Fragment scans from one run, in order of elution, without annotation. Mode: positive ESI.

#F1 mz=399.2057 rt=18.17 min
(399.211 100)
(179.111 11)
(260.102 9)
(396.189 9)
(265.085 8)
(122.054 8)
(397.306 8)
(397.204 7)
(183.102 7)
(226.941 7)
(244.073 7)
(331.366 7)
(340.354 7)
(336.287 6)
(397.033 6)

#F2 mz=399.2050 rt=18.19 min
(399.211 100)
(129.987 7)
(397.315 5)
(373.360 2)
(312.312 2)
(156.906 2)
(224.840 2)
(245.087 2)
(158.969 2)
(381.347 2)
(265.963 2)
(379.316 2)
(395.313 2)
(243.069 2)
(371.251 2)
(296.294 2)
(301.254 2)
(263.150 2)
(173.076 2)
(259.755 2)
(311.310 2)
(397.243 2)
(172.924 2)
(148.148 2)
(151.026 2)
(134.997 2)
(176.880 2)
(357.160 2)
(288.149 2)
(319.347 2)
(323.221 2)
(333.245 2)
(391.980 2)
(349.074 1)
(376.091 1)
(381.280 1)

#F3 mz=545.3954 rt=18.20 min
(545.398 100)
(543.392 14)
(543.305 11)
(336.746 9)
(481.262 8)
(166.089 8)
(450.064 7)
(339.124 7)
(304.910 7)
(409.176 7)
(142.149 7)
(173.083 7)
(311.932 7)
(399.217 6)
(269.997 6)
(501.215 6)
(135.006 6)
(415.846 6)
(501.570 6)
(212.939 6)
(247.073 5)
(173.013 5)
(344.936 5)
(406.920 5)
(302.911 4)

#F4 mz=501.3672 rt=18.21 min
(501.374 100)
(226.953 20)
(227.958 11)
(499.433 10)
(213.085 10)
(399.219 9)
(297.206 9)
(403.859 9)
(415.757 9)
(302.908 8)
(431.230 8)
(386.033 7)
(362.927 7)
(499.804 7)
(275.803 7)
(460.998 7)
(201.938 6)
(245.059 6)
(464.183 6)
(303.927 6)
(468.847 6)
(499.361 6)
(499.315 5)

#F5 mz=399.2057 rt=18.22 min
(399.210 100)
(397.309 12)
(397.276 8)
(342.140 5)
(197.967 5)
(321.057 5)
(322.957 5)
(194.113 5)
(311.388 5)
(266.964 4)
(260.921 4)
(287.787 4)
(312.287 4)
(395.658 4)
(265.955 4)
(252.041 4)
(155.977 4)
(185.038 4)
(300.140 4)

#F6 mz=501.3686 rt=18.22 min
(501.374 100)
(499.336 12)
(158.965 10)
(226.948 8)
(326.015 6)
(438.335 6)
(227.961 6)
(399.213 6)
(431.929 6)
(340.273 5)
(62.088 5)
(364.662 5)
(394.139 5)
(241.081 5)
(291.993 5)
(443.082 5)
(377.285 5)
(484.968 5)
(359.983 5)
(388.434 5)
(449.878 5)
(349.889 4)
(481.419 4)
(277.141 4)
(482.193 4)
(362.915 4)
(437.245 4)
(499.380 3)

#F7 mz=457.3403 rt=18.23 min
(457.346 100)
(455.305 67)
(444.231 11)
(423.172 11)
(455.463 11)
(441.416 10)
(321.321 10)
(455.263 10)
(429.682 10)
(455.432 10)
(218.111 9)
(393.215 9)
(399.233 9)
(215.135 9)
(449.873 9)
(350.690 9)
(455.506 9)
(148.190 8)
(297.319 8)

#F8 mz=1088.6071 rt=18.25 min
(1088.622 100)
(1070.619 14)
(1086.761 7)
(1067.658 7)
(1085.735 7)
(686.458 7)
(465.260 6)
(634.890 6)
(1072.617 6)
(751.393 6)
(1071.595 6)
(989.377 5)
(1027.698 5)
(684.469 5)
(811.606 5)
(561.417 5)
(684.342 5)
(746.445 5)
(914.962 5)
(1060.191 5)
(1070.768 5)
(515.158 4)
(907.404 4)
(1048.996 4)
(351.148 4)
(685.475 4)
(752.396 4)
(942.597 3)

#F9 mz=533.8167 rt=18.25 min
(533.819 100)
(463.240 14)
(459.337 10)
(319.155 9)
(522.825 9)
(341.018 9)
(242.204 9)
(502.283 9)
(531.346 9)
(158.095 8)
(380.799 8)
(297.281 8)
(368.809 8)
(298.294 8)
(391.323 8)
(344.172 7)
(354.255 7)
(198.965 7)
(478.328 7)
(365.246 7)
(181.050 6)
(531.396 5)

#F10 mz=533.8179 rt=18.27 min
(533.823 100)
(531.392 9)
(463.247 8)
(515.687 7)
(523.012 7)
(408.790 6)
(494.353 6)
(282.270 6)
(509.383 6)
(531.256 5)
(267.101 5)
(365.259 5)
(515.488 5)
(445.364 5)

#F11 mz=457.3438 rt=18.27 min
(457.350 100)
(455.320 7)
(437.428 6)
(454.284 5)
(257.138 5)
(328.832 5)
(155.113 5)
(263.147 4)
(253.155 4)
(431.487 4)
(330.961 4)
(454.797 4)
(276.872 4)
(375.833 4)
(326.760 4)
(386.707 4)
(425.801 4)
(455.821 4)
(203.196 4)

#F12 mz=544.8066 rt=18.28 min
(541.799 100)
(172.043 50)
(535.807 44)
(505.577 43)
(543.119 39)
(341.857 37)
(542.310 37)
(541.850 37)
(185.049 36)
(370.140 36)
(476.285 36)
(358.331 35)
(365.130 34)
(155.066 33)
(478.403 33)
(218.105 32)
(287.106 32)
(541.328 31)
(542.119 31)
(542.791 31)
(284.089 30)
(415.271 30)

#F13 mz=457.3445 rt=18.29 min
(457.350 100)
(455.300 16)
(393.216 9)
(455.315 9)
(408.718 7)
(306.790 7)
(287.329 6)
(434.183 6)
(129.013 6)
(151.072 6)
(454.276 6)
(338.257 5)
(373.310 5)
(236.980 5)
(432.133 5)
(453.924 5)
(216.155 5)
(437.715 5)

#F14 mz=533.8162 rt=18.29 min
(533.824 100)
(531.391 23)
(384.105 13)
(504.347 11)
(114.985 10)
(206.258 10)
(371.099 9)
(471.779 9)
(265.954 9)
(465.196 9)
(119.091 9)
(385.034 9)
(404.320 9)
(385.225 9)
(387.200 9)
(449.153 9)
(266.994 8)
(299.062 8)
(392.261 8)
(445.314 8)
(463.266 8)
(399.190 8)
(530.454 8)
(378.229 8)
(531.332 8)

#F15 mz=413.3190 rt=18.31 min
(413.324 100)
(345.244 3)
(371.177 3)
(323.820 3)
(304.087 3)
(155.101 2)
(347.132 2)
(131.067 2)
(206.904 2)
(335.309 2)
(301.334 2)
(250.120 2)
(301.113 2)
(333.911 2)
(370.999 2)
(403.968 2)
(343.316 2)
(357.108 2)
(320.383 2)
(333.271 2)
(411.334 2)
(349.182 2)

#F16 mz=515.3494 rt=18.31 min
(515.354 100)
(215.104 8)
(188.113 8)
(465.904 8)
(343.220 8)
(441.271 8)
(327.368 8)
(415.307 8)
(252.879 7)
(149.934 7)
(209.186 7)
(334.220 7)
(132.846 7)
(513.410 7)
(267.160 7)
(421.364 7)
(322.199 7)
(170.120 6)
(469.352 6)
(513.258 6)
(133.965 6)
(226.959 6)
(227.184 6)
(255.300 6)
(339.227 6)
(366.062 6)
(302.275 6)
(445.495 6)
(460.370 6)
(334.719 6)
(173.071 6)
(227.094 6)
(230.109 6)
(242.918 6)
(351.212 6)
(199.183 5)

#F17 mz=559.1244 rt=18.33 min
(559.130 100)
(557.364 7)
(158.017 6)
(403.396 5)
(100.076 5)
(496.706 5)
(521.652 5)
(198.021 4)
(556.484 4)
(556.293 4)
(556.431 4)
(548.710 4)
(359.768 4)
(370.110 4)
(461.417 4)
(462.675 4)
(529.308 4)
(541.804 4)
(555.802 4)
(226.947 4)
(319.860 4)
(386.347 4)
(484.503 4)
(494.995 4)
(546.772 4)
(300.106 4)
(489.929 4)
(557.328 4)
(557.120 4)
(557.424 4)
(159.143 4)
(419.907 4)
(423.901 4)
(483.129 4)
(499.927 4)
(513.164 4)

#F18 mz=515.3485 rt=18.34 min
(515.354 100)
(160.007 6)
(361.280 6)
(382.289 6)
(231.121 5)
(243.932 5)
(505.129 5)
(391.268 5)
(446.785 5)
(513.768 5)
(455.256 5)
(507.391 5)
(197.137 4)
(354.330 4)
(487.368 4)
(339.238 4)
(451.010 4)
(305.954 4)
(343.113 4)
(226.938 4)
(499.362 3)
(513.326 3)
(470.348 3)
(469.349 3)
(513.409 3)
(455.309 3)

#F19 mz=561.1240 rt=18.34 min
(559.129 100)
(559.376 56)
(561.126 46)
(516.659 8)
(371.167 8)
(392.174 8)
(507.422 7)
(122.099 7)
(158.887 6)
(557.961 6)
(90.971 6)
(539.790 6)
(559.467 6)
(129.989 6)
(252.047 6)
(308.906 6)
(558.888 6)
(164.076 6)
(419.369 6)
(376.876 5)
(558.445 5)
(438.448 5)
(558.540 5)
(150.930 5)
(352.175 5)
(476.128 5)
(157.083 5)
(226.953 5)
(103.016 5)
(314.130 5)
(361.144 5)
(491.883 5)
(541.489 5)

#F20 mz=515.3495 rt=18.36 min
(515.354 100)
(226.955 9)
(273.172 7)
(284.045 7)
(499.525 7)
(429.096 6)
(512.396 6)
(189.017 5)
(491.065 5)
(513.383 5)
(174.995 5)
(210.114 5)
(238.102 5)
(416.893 5)
(305.149 5)
(95.951 5)
(373.205 5)
(306.897 4)
(426.819 4)
(225.157 4)
(289.122 4)
(265.136 4)
(249.026 4)
(338.230 4)
(508.022 4)
(512.360 4)
(513.416 4)
(135.006 4)
(417.345 4)
(487.332 4)

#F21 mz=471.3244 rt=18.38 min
(471.327 100)
(327.166 10)
(331.152 10)
(140.118 10)
(469.338 9)
(200.955 9)
(332.265 9)
(468.295 9)
(259.018 8)
(395.226 8)
(353.206 8)
(400.275 8)
(469.380 8)
(265.956 7)
(429.315 7)
(336.009 7)
(415.047 7)
(469.270 7)

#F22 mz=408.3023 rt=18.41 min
(250.180 100)
(221.174 72)
(266.174 34)
(236.163 17)
(406.290 16)
(206.115 15)
(248.169 15)
(267.176 15)
(164.105 14)
(150.090 13)
(152.075 12)
(206.151 12)
(405.260 12)
(299.038 11)
(363.302 11)
(220.207 10)
(291.195 10)
(371.202 10)
(136.072 10)
(223.164 10)
(249.152 10)
(192.132 10)
(278.208 10)
(219.136 10)
(369.150 10)
(180.149 9)
(220.165 9)
(237.161 9)
(249.218 9)
(268.183 9)
(115.147 9)
(241.060 9)
(264.205 9)
(122.056 8)
(194.144 8)
(123.904 8)

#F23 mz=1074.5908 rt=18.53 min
(395.905 100)
(473.359 94)
(226.948 93)
(402.223 89)
(1056.583 89)
(221.067 83)
(242.921 83)
(430.918 83)
(647.568 80)
(1015.310 80)
(66.995 76)
(657.497 76)
(877.860 74)
(1060.617 74)
(158.962 72)
(448.298 72)
(892.855 72)
(276.920 70)
(650.225 70)
(822.144 70)
(566.927 68)
(838.812 68)
(937.157 68)
(411.294 67)
(605.908 67)
(839.515 67)
(487.010 65)
(518.128 65)
(702.468 65)
(728.807 65)
(1059.560 65)
(1072.818 65)
(1058.606 63)
(1030.642 61)
(1053.610 56)
(1071.575 56)

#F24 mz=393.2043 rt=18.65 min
(393.208 100)
(391.283 18)
(260.253 10)
(313.162 10)
(349.190 10)
(330.132 9)
(158.997 9)
(300.675 8)
(361.170 8)
(156.986 8)
(295.011 8)
(257.125 7)
(261.024 7)
(98.976 7)
(331.170 7)
(324.275 7)
(386.715 7)
(276.740 7)
(329.724 6)
(135.094 6)
(95.071 6)
(332.167 5)

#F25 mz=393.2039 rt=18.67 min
(349.184 100)
(314.173 59)
(331.175 57)
(391.288 53)
(136.175 37)
(281.109 34)
(326.045 32)
(114.084 32)
(181.045 32)
(295.148 31)
(355.415 31)
(143.001 30)
(374.200 30)
(181.128 30)
(167.000 29)
(185.854 29)
(313.207 29)
(313.173 28)
(173.019 26)
(355.910 26)
(361.353 26)
(391.221 26)
(229.916 26)
(330.998 26)
(390.293 26)
(129.985 25)
(135.118 25)
(354.187 25)
(332.169 23)
(351.124 23)

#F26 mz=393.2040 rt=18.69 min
(391.248 100)
(389.897 79)
(313.164 78)
(123.041 75)
(387.930 75)
(189.010 73)
(247.165 73)
(337.128 73)
(391.151 72)
(372.207 70)
(390.300 69)
(233.206 67)
(282.288 67)
(331.180 67)
(354.966 66)
(149.025 63)
(327.207 63)
(347.219 63)
(295.166 61)
(331.063 61)
(352.064 61)
(191.024 60)
(277.914 60)
(161.002 58)
(201.784 58)
(257.104 58)
(148.127 55)
(314.170 55)
(384.734 55)
(317.193 54)
(158.970 52)
(389.441 52)
(391.291 39)

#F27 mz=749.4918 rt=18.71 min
(749.502 100)
(362.936 12)
(469.310 11)
(217.111 9)
(251.114 9)
(556.033 9)
(165.167 9)
(336.328 9)
(477.186 8)
(361.300 8)
(441.298 8)
(607.880 8)
(474.937 8)
(583.933 7)
(610.818 7)
(176.135 7)
(185.996 7)
(327.218 7)
(333.236 7)
(716.528 7)
(294.940 7)
(226.199 7)
(301.209 7)
(316.152 7)
(451.198 7)
(601.249 7)
(747.070 7)
(319.235 7)
(438.788 7)
(666.007 7)
(746.787 7)
(470.121 7)
(492.060 7)
(747.702 7)
(493.444 6)
(613.117 6)

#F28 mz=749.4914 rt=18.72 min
(749.499 100)
(226.951 23)
(447.905 11)
(747.702 10)
(97.102 10)
(339.290 10)
(301.208 9)
(547.941 9)
(562.885 9)
(142.950 8)
(475.399 8)
(590.543 8)
(360.652 8)
(360.758 8)
(647.551 8)
(681.103 8)
(605.569 8)
(87.962 8)
(365.133 7)
(650.329 7)
(261.124 7)
(469.319 7)
(570.105 7)
(120.964 7)
(441.295 7)
(703.500 7)
(747.622 7)
(335.123 7)
(522.430 7)
(606.519 7)
(615.150 7)
(492.245 6)
(683.323 6)
(731.659 6)
(747.504 5)

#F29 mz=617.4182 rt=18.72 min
(617.422 100)
(615.140 35)
(217.097 10)
(198.001 10)
(482.386 9)
(338.147 9)
(448.828 9)
(130.990 8)
(614.289 8)
(131.008 8)
(475.339 7)
(596.619 7)
(479.200 7)
(518.756 7)
(109.097 7)
(301.919 7)
(459.474 7)
(546.154 7)
(483.221 7)
(609.017 6)
(117.077 6)
(158.964 6)
(357.074 6)
(606.387 6)
(301.210 6)
(615.569 6)
(290.214 6)
(319.138 6)
(398.232 6)
(445.092 6)
(474.805 6)
(571.274 6)
(542.012 5)
(615.456 4)

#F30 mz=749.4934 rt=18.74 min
(749.500 100)
(745.520 10)
(404.040 9)
(249.190 9)
(337.141 9)
(730.708 8)
(216.922 8)
(329.243 8)
(729.793 8)
(542.856 7)
(544.817 7)
(139.039 7)
(367.255 7)
(488.424 7)
(562.328 7)
(716.152 7)
(191.105 7)
(427.223 7)
(294.273 6)
(412.267 6)
(745.565 6)
(226.800 6)
(301.238 6)
(490.198 6)
(503.982 6)
(746.580 6)
(442.303 6)
(217.106 6)
(328.911 6)
(526.336 6)
(747.703 6)
(238.972 6)
(247.123 6)
(349.220 6)
(374.318 6)
(741.947 6)

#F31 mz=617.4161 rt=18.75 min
(617.419 100)
(615.140 25)
(173.082 15)
(614.868 13)
(494.849 11)
(473.912 11)
(158.972 11)
(464.226 11)
(362.935 11)
(593.037 11)
(217.102 10)
(352.811 10)
(574.542 10)
(301.220 10)
(615.231 10)
(275.008 9)
(483.365 9)
(613.859 9)
(378.888 9)
(393.875 9)
(453.088 9)
(601.564 9)
(205.170 9)
(468.240 9)
(597.407 9)
(600.534 9)
(615.389 9)
(170.138 8)
(500.386 8)
(518.684 8)
(614.522 8)
(197.067 8)
(240.094 8)
(615.456 8)
(615.527 6)

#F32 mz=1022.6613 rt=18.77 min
(1022.672 100)
(671.427 31)
(229.118 24)
(201.121 23)
(213.158 21)
(328.189 17)
(412.211 16)
(469.333 16)
(245.186 16)
(395.267 15)
(441.272 15)
(597.428 15)
(256.985 14)
(572.349 14)
(672.449 14)
(582.420 13)
(371.325 13)
(427.253 12)
(428.261 12)
(512.348 12)
(565.387 12)
(964.899 12)
(461.421 11)
(495.342 11)
(52.918 11)
(243.011 11)
(266.023 11)
(677.427 11)
(186.166 11)
(394.196 11)
(288.697 10)
(473.320 10)
(485.350 10)
(314.328 10)
(483.353 10)
(517.937 10)

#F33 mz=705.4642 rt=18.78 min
(430.917 100)
(701.645 47)
(581.592 35)
(701.481 35)
(301.218 31)
(232.981 31)
(362.933 31)
(447.691 30)
(552.826 29)
(555.835 28)
(498.894 28)
(173.079 26)
(226.951 26)
(427.298 26)
(514.834 26)
(321.129 25)
(529.378 25)
(608.119 24)
(659.524 24)
(703.619 24)
(274.276 23)
(660.475 23)
(702.394 23)
(563.307 23)
(563.472 23)
(573.794 23)
(685.636 23)
(217.102 22)
(436.347 22)
(546.806 22)
(566.891 21)
(127.150 20)
(333.283 20)
(430.947 20)
(703.485 19)
(564.497 15)

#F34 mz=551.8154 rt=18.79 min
(549.393 100)
(548.309 96)
(544.468 78)
(324.688 71)
(487.208 69)
(529.337 68)
(549.325 64)
(549.267 62)
(381.221 61)
(549.552 61)
(493.395 60)
(483.402 55)
(398.229 52)
(547.794 52)
(172.034 49)
(419.277 49)
(514.212 49)
(270.280 48)
(291.046 48)
(401.174 48)
(405.198 48)
(549.805 48)
(375.352 47)
(431.299 47)
(481.258 47)
(486.246 47)
(265.962 45)

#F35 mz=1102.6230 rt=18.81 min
(1102.635 100)
(686.444 13)
(1099.604 9)
(760.292 8)
(1100.616 8)
(685.442 8)
(1084.627 7)
(455.337 7)
(786.472 7)
(1058.694 5)

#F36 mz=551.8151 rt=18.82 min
(551.821 100)
(186.047 17)
(431.248 17)
(410.237 16)
(549.298 16)
(269.926 15)
(548.332 15)
(548.394 15)
(402.266 14)
(542.810 14)
(548.813 13)
(499.261 13)
(194.047 12)
(533.080 12)
(286.119 11)
(413.351 11)
(533.475 11)
(387.137 11)
(518.336 11)
(524.302 10)
(258.081 10)
(427.213 8)

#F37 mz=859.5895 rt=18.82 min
(441.297 100)
(857.192 39)
(442.300 28)
(443.313 12)
(855.792 12)
(309.239 11)
(437.229 10)
(442.353 10)
(242.782 10)
(171.006 9)
(368.852 9)
(472.311 9)
(856.230 9)
(415.191 8)
(400.285 8)
(441.401 8)
(859.584 8)
(441.811 8)
(345.278 7)
(440.297 7)
(346.255 7)
(411.278 7)
(315.149 7)
(429.155 7)
(821.818 7)

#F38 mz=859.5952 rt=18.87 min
(441.297 100)
(442.300 31)
(857.204 5)
(265.821 5)
(832.256 5)
(243.038 5)
(315.145 5)
(186.125 4)
(436.758 4)
(856.198 4)
(823.860 4)
(394.839 4)
(856.540 4)

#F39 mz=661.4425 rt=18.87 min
(661.444 100)
(173.073 11)
(648.224 10)
(658.970 10)
(495.256 9)
(615.456 9)
(305.251 9)
(553.218 9)
(571.488 9)
(657.526 9)
(217.101 8)
(608.544 8)
(601.422 8)
(644.151 8)
(539.101 8)
(633.011 8)
(657.612 8)
(226.950 8)
(499.424 8)
(562.823 8)
(252.873 7)
(332.937 7)
(442.310 7)
(505.312 7)
(590.577 7)
(439.207 7)

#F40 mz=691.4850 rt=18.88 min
(691.494 100)
(689.532 8)
(174.088 7)
(315.150 6)
(687.648 6)
(227.976 6)
(689.585 6)
(407.279 6)
(237.222 6)
(417.883 6)
(129.989 5)
(367.236 5)
(430.913 5)
(167.091 5)
(237.154 5)
(340.291 5)
(420.885 4)
(680.905 4)
(373.210 4)
(648.660 4)
(423.397 4)
(609.085 4)
(649.025 4)
(293.089 4)
(551.824 4)
(217.106 4)
(253.186 4)
(441.299 4)
(546.772 4)
(628.912 4)
(687.601 4)
(688.448 4)
(117.088 4)
(283.073 4)
(689.633 4)
(673.626 3)

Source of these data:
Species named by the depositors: Microbial and fungal isolates from lichen
Acquired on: maXis
Material: agar culture extract
Study: Lichen isolates
Accession: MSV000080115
